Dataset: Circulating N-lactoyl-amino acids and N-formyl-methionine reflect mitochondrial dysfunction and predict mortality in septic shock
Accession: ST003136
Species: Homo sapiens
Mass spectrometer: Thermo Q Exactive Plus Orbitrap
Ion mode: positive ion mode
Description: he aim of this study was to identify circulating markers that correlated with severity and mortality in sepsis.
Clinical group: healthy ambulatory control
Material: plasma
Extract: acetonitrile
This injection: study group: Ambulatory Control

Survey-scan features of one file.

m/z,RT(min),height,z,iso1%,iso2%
186.136,2.04,3.6e4,-,-,-
244.191,2.06,3.3e5,-,-,-
226.180,2.06,2.8e5,-,-,-
258.218,2.06,7.8e4,-,-,-
87.398,2.06,7.6e4,-,-,-
78.173,2.06,7.5e4,-,-,-
223.084,2.06,7.4e4,-,-,-
302.244,2.06,6.3e4,-,-,-
140.068,2.06,6.1e4,-,-,-
148.039,2.06,5.7e4,-,-,-
168.123,2.06,5.3e4,-,-,-
296.135,2.06,5.0e4,-,-,-
824.651,2.06,4.9e4,-,-,-
79.021,2.06,4.5e4,-,-,-
388.254,2.06,4.4e4,-,-,-
126.091,2.08,1.1e6,-,-,-
243.181,2.08,5.0e5,1,14,-
125.107,2.08,4.1e5,-,-,-
151.096,2.08,2.1e5,-,-,-
143.118,2.08,1.9e5,-,-,-
627.534,2.08,1.1e5,-,-,-
496.217,2.08,8.9e4,-,-,-
462.202,2.08,7.0e4,-,-,-
96.044,2.08,5.9e4,-,-,-
522.223,2.08,5.7e4,-,-,-
781.458,2.08,5.5e4,-,-,-
109.076,2.08,4.6e4,-,-,-
536.407,2.08,4.4e4,-,-,-
200.128,2.08,3.5e4,-,-,-
494.354,2.08,3.2e4,-,-,-
147.055,2.10,9.2e4,-,-,-
456.257,2.10,9.0e4,-,-,-
495.965,2.10,8.2e4,-,-,-
381.354,2.10,4.4e4,-,-,-
298.096,2.10,4.1e4,-,-,-
193.097,2.12,7.7e5,1,12,-
80.049,2.12,4.5e5,-,-,-
245.194,2.12,6.8e4,-,-,-
502.418,2.12,6.0e4,-,-,-
520.733,2.12,5.5e4,-,-,-
137.063,2.12,5.2e4,-,-,-
227.183,2.12,5.0e4,-,-,-
199.108,2.12,4.6e4,-,-,-
537.374,2.12,4.4e4,-,-,-
783.636,2.12,4.3e4,-,-,-
163.086,2.14,1.9e5,-,-,-
780.456,2.14,1.4e5,-,-,-
574.317,2.14,1.2e5,-,-,-
318.133,2.14,1.0e5,-,-,-
804.454,2.14,8.5e4,-,-,-
205.086,2.14,7.5e4,-,-,-
98.060,2.14,7.2e4,-,-,-
471.248,2.14,6.1e4,-,-,-
598.316,2.14,5.9e4,-,-,-
130.587,2.14,5.7e4,-,-,-
126.066,2.14,4.5e4,-,-,-
117.102,2.14,4.3e4,-,-,-
455.254,2.16,2.6e5,-,-,-
496.410,2.16,9.9e4,-,-,-
152.071,2.16,6.5e4,-,-,-
592.469,2.16,6.4e4,-,-,-
173.129,2.16,6.4e4,-,-,-
541.368,2.16,6.0e4,-,-,-
123.047,2.16,5.6e4,-,-,-
117.074,2.16,5.1e4,-,-,-
110.071,2.16,4.5e4,-,-,-
113.107,2.16,4.4e4,-,-,-
303.218,2.16,3.9e4,-,-,-
81.045,2.18,1.2e5,-,-,-
496.464,2.18,7.7e4,-,-,-
86.096,2.20,3.5e5,-,-,-
104.071,2.20,3.2e5,-,-,-
496.708,2.20,1.2e5,-,-,-
464.313,2.20,9.4e4,-,-,-
526.326,2.20,6.7e4,-,-,-
140.011,2.20,5.3e4,-,-,-
603.535,2.20,5.2e4,-,-,-
141.066,2.20,4.6e4,-,-,-
166.062,2.20,4.0e4,-,-,-
116.071,2.22,7.6e5,-,-,-
570.356,2.22,5.9e5,-,-,-
548.372,2.22,3.4e5,-,-,-
125.000,2.22,3.2e5,-,-,-
550.387,2.22,3.1e5,1,32,-
572.370,2.22,2.0e5,1,38,-
83.060,2.22,2.0e5,-,-,-
524.412,2.22,1.8e5,-,-,-
522.396,2.22,1.7e5,-,-,-
479.332,2.22,1.7e5,-,-,-
369.118,2.22,1.0e5,-,-,-
495.977,2.22,9.6e4,-,-,-
197.001,2.22,8.2e4,-,-,-
497.295,2.22,7.3e4,-,-,-
251.128,2.22,7.1e4,-,-,-
256.263,2.22,6.5e4,-,-,-
202.144,2.22,6.5e4,-,-,-
333.144,2.22,4.7e4,-,-,-
97.076,2.22,4.5e4,-,-,-
569.342,2.24,5.0e5,-,-,-
169.097,2.24,5.0e5,-,-,-
